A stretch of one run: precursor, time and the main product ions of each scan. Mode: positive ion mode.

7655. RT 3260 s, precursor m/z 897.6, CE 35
strong (>30%): 795.8 767.6 724.7 655.7 653.6 645.6 571.6 481.3 376.0
medium (5-30%): 880.2 860.6 830.1 792.0 754.3 595.4 482.1 469.8 437.6 397.5 380.1 351.8 331.3

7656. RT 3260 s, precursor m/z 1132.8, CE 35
strong (>30%): 1101.4
weak (<5%): 1102.5 1043.5 892.5 665.5

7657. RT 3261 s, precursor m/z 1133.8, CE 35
strong (>30%): 1102.5 1101.5
weak (<5%): 1103.3 1044.6 1043.4 893.4 892.2 665.4

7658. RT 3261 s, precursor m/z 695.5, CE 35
strong (>30%): 663.3 598.6 597.5
medium (5-30%): 664.4 607.4 596.6 595.5
weak (<5%): 678.6 677.5 665.3 659.4 645.9 608.3 579.6 523.6 522.5 516.5 504.6 487.6 433.3 337.5 317.3

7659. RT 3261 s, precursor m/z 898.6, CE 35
strong (>30%): 867.3 807.8 778.4 769.5 764.8 740.5 670.3 669.7 663.1 645.6 644.2 627.3 615.4 589.4 566.7 546.3 434.0 392.0 379.1 377.9
medium (5-30%): 861.9 425.2

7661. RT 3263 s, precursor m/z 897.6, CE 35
strong (>30%): 879.4 853.8 830.9 728.4 727.5 723.4 669.6 654.4 571.0 568.4 534.5 378.0 376.1 371.3 284.4
medium (5-30%): 700.8 611.1 594.3 565.5 542.4 381.6 380.2

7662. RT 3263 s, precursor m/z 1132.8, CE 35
strong (>30%): 1101.5
weak (<5%): 1102.6 1083.8 1043.5 892.3 665.4

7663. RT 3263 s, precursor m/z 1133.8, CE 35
strong (>30%): 1102.5 1101.5
weak (<5%): 1103.4 1083.6 1044.5 1043.5 892.4 666.4 665.3

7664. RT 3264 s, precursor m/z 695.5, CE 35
strong (>30%): 663.4 597.5
medium (5-30%): 664.3 598.6 595.5
weak (<5%): 677.3 665.4 659.1 608.3 607.3 579.7 541.5 523.7 516.5 337.3 335.2 317.4 299.5 282.5 262.6

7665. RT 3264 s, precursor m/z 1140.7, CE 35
strong (>30%): 1121.7 1082.7 1081.7
medium (5-30%): 1123.6 1122.7 1084.7 1083.7 1010.5
weak (<5%): 1124.6 1111.6 1077.8 1054.5 1053.5 1011.7 967.7 915.0 897.5 880.8 879.3

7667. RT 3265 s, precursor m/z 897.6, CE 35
strong (>30%): 879.5 864.4 861.5 847.1 843.5 829.2 780.6 768.5 727.7 724.6 714.8 677.4 661.6 638.5 617.4 588.4 521.3 475.2 469.6 433.7 409.5 255.3

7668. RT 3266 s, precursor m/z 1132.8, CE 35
strong (>30%): 1101.4
weak (<5%): 1102.5 1083.5 1043.5 892.2 859.5 665.2

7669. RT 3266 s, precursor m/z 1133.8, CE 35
strong (>30%): 1102.5 1101.4
weak (<5%): 1083.5 1044.5 1043.4 892.3 666.6 665.4

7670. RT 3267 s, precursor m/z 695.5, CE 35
strong (>30%): 663.4 597.5
medium (5-30%): 664.4 598.7 595.4
weak (<5%): 677.5 665.5 659.5 608.7 607.4 580.5 579.5 516.7 499.6 489.6 487.5 337.3 317.5 262.4

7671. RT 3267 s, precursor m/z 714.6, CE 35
strong (>30%): 696.4
medium (5-30%): 697.6 598.5 534.4
weak (<5%): 615.1 601.6 600.7 599.6 597.5 574.7 573.6 571.6 552.0 516.5 225.4

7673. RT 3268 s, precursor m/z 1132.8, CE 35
strong (>30%): 1101.4
weak (<5%): 1102.9 1102.3 1083.8 1043.5 892.3 665.4

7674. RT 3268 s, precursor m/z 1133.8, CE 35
strong (>30%): 1102.5 1101.5
weak (<5%): 1103.3 1084.7 1083.6 1044.4 1043.5 666.4 665.4

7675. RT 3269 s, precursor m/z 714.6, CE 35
strong (>30%): 696.4
medium (5-30%): 697.5 534.4
weak (<5%): 601.5 599.6 598.6 597.6 574.6 573.5 571.6 552.1 535.5 516.5

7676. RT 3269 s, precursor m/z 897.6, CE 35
strong (>30%): 883.3 851.7 850.2 847.7 811.5 785.7 768.9 742.6 707.2 681.7 588.3 568.5 529.5 519.1 486.8 472.2 331.3 319.0 310.1
medium (5-30%): 790.8 775.7 307.9

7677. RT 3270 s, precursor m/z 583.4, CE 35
strong (>30%): 565.4 445.4 247.2
medium (5-30%): 566.4 507.2 491.4 489.5 477.4 473.6 444.6 443.4 415.3 385.0 375.3 363.0 345.3 299.2 277.2 275.4 223.4 221.1 209.2

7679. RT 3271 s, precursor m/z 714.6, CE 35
strong (>30%): 696.5
medium (5-30%): 695.8 534.4
weak (<5%): 697.4 601.5 600.7 599.6 598.6 597.4 573.6 571.5 552.1 516.8

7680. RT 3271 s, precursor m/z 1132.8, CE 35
strong (>30%): 1101.5
weak (<5%): 1102.5 1083.7 1043.4 892.6 665.3

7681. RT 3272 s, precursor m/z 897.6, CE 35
strong (>30%): 879.7 846.1 810.6 771.8 768.6 767.7 758.5 724.7 627.5 601.4 474.2 349.4
medium (5-30%): 829.5 820.4 785.6 769.7 715.1 673.5 643.9 547.4 505.5 299.1

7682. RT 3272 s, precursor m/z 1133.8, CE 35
strong (>30%): 1102.5 1101.5
weak (<5%): 1083.6 1044.6 1043.4 665.2

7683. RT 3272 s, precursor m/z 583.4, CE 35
strong (>30%): 565.5 445.3
medium (5-30%): 566.5 491.4 477.4 446.4 385.5 377.4 375.5 369.4 364.4 363.2 359.0 311.3 299.4 277.3 261.3 247.3 223.2 221.2 207.3 181.2

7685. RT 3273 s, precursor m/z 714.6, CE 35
strong (>30%): 696.4
medium (5-30%): 534.4
weak (<5%): 697.3 601.6 599.8 598.6 597.5 573.5 552.3 516.6

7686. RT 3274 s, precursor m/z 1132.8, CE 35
strong (>30%): 1101.5
weak (<5%): 1102.5 1083.7 1043.5 892.5 665.4

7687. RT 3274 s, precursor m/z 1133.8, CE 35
strong (>30%): 1102.5 1101.5
weak (<5%): 1084.6 1044.6 1043.6 892.3 665.3

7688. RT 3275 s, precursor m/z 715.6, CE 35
strong (>30%): 697.4 696.4
medium (5-30%): 552.1 535.5 534.4
weak (<5%): 575.7 574.8 573.5 553.2 517.5 516.6

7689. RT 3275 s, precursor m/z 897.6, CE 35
strong (>30%): 834.8 829.8 757.5 724.9 615.3 593.6 433.2
medium (5-30%): 879.8 878.6 861.1 839.7 811.6 778.8 775.8 768.4 646.1 643.3 636.7 619.6 520.1 398.3 353.1

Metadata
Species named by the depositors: Glycine max
Instrument: LTQ-FT (Thermo Fisher Scientific)
This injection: organism: Glycine max; tissue: green seed; cultivar: Tanbakuro
Title: Comparison of seed metabolites among soybean varieties
